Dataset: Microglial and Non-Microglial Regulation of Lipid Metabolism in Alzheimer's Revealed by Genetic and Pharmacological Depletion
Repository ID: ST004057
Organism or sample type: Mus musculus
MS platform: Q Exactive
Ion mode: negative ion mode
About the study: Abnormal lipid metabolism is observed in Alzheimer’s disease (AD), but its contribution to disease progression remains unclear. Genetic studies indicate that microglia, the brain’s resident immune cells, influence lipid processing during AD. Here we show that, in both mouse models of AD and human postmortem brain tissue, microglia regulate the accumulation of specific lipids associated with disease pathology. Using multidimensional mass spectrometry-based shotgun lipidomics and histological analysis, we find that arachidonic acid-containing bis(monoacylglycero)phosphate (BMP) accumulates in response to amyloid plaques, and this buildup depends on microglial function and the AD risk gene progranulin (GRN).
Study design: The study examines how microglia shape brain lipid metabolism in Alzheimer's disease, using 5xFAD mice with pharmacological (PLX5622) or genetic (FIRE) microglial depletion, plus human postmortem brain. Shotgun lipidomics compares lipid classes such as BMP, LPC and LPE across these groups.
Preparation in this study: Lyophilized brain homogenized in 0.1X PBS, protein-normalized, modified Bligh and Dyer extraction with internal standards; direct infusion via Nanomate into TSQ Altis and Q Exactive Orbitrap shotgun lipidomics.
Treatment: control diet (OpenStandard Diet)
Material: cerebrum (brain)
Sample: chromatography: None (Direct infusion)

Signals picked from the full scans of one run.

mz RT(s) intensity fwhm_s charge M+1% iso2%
832.511 158 4.7e5 9 1 54 -
920.844 158 4.7e5 9 - - -
887.476 158 4.5e5 10 - - -
701.510 158 4.5e5 9 1 45 11
786.849 158 4.1e5 8 - - -
824.542 158 3.5e5 7 1 47 -
741.382 158 3.5e5 5 - - -
771.392 158 3.4e5 5 1 48 -
632.328 158 3.3e5 8 - - -
559.951 158 3.1e5 8 2 42 -
820.851 158 2.9e5 12 - - -
878.495 158 2.8e5 5 - - -
973.781 158 6.6e5 5 1 56 27
766.537 158 6.0e5 10 1 54 11
565.437 158 5.4e5 8 1 44 37
746.511 158 3.6e5 12 - - -
750.542 158 2.9e5 7 - - -
958.918 158 2.8e5 5 1 18 -
774.542 159 4.6e5 12 - - -
790.546 160 5.5e5 4 - - -
834.527 162 1.7e7 2 1 53 -
788.542 162 3.7e6 2 1 50 -
786.527 162 1.5e6 2 1 44 -
857.516 162 1.3e6 2 - - -
838.557 162 1.2e6 2 1 53 -
779.516 162 9.1e5 2 - - -
857.466 162 9.1e5 2 - - -
748.475 162 8.8e5 2 - - -
889.624 162 8.1e5 2 - - -
629.373 162 7.4e5 2 - - -
827.456 162 6.9e5 2 - - -
673.480 162 6.5e5 2 - - -
811.531 162 6.3e5 2 - - -
771.393 162 4.1e5 2 1 37 -
659.384 162 3.8e5 2 - - -
741.382 162 3.4e5 2 1 43 -
678.432 165 1.5e7 4 1 38 9
572.307 165 6.8e6 6 1 32 5
986.835 165 2.4e6 4 1 17 -
628.369 165 2.1e6 5 - - -
952.833 165 1.9e6 4 1 16 3
778.511 165 1.9e6 2 - - -
602.317 165 1.8e6 4 1 32 -
686.474 165 1.6e6 4 1 39 -
693.468 165 1.4e6 4 - - -
888.620 165 1.3e6 2 - - -
810.526 165 1.3e6 4 - - -
886.842 165 1.3e6 4 - - -
658.380 165 1.1e6 3 - - -
591.401 165 1.0e6 4 1 33 -
884.534 165 6.5e5 4 - - -
726.369 165 6.1e5 5 - - -
747.515 165 5.8e5 2 - - -
920.844 165 5.3e5 4 - - -
744.479 165 5.1e5 4 - - -
982.840 165 5.0e5 4 - - -
852.840 165 4.9e5 4 1 16 -
565.437 165 4.8e5 3 1 37 -
701.510 165 4.7e5 3 1 50 -
832.511 165 4.6e5 5 - - -
786.849 165 4.2e5 4 - - -
632.328 165 3.2e5 3 1 40 -
609.948 165 3.0e5 4 - - -
756.380 165 3.0e5 5 - - -
834.581 165 2.8e5 2 1 48 -
837.537 174 3.1e5 3 - - -
778.513 177 1.7e6 5 - - -
628.370 177 1.4e6 5 - - -
686.475 177 1.4e6 5 - - -
888.622 177 1.3e6 5 - - -
693.469 177 1.1e6 5 - - -
680.439 177 1.1e6 5 - - -
838.558 177 1.0e6 5 - - -
887.554 177 8.2e5 5 1 17 -
591.402 177 7.1e5 5 1 35 -
658.381 177 7.0e5 3 1 38 6
790.537 177 6.1e5 3 - - -
857.467 177 5.2e5 3 1 45 -
884.536 177 4.9e5 5 - - -
673.481 177 4.7e5 5 1 42 -
603.322 177 3.9e5 5 - - -
827.457 177 3.8e5 3 1 42 -
832.513 177 3.8e5 5 1 50 -
701.511 177 3.7e5 5 - - -
848.542 177 3.3e5 5 - - -
887.477 177 2.8e5 3 1 46 21
973.782 177 4.5e5 5 1 61 -
790.545 178 1.2e6 3 1 39 9
766.538 178 6.4e5 5 - - -
687.478 178 6.3e5 5 1 19 -
774.543 178 4.8e5 5 1 47 21
746.512 178 3.8e5 5 - - -
762.507 178 3.3e5 5 - - -
750.543 178 3.0e5 5 1 43 -
952.835 180 1.5e6 5 - - -
889.625 180 7.5e5 5 1 44 -
747.516 180 4.9e5 5 1 59 19
694.473 180 4.8e5 5 - - -
920.845 180 4.5e5 5 1 20 -
982.842 180 4.0e5 5 1 21 -
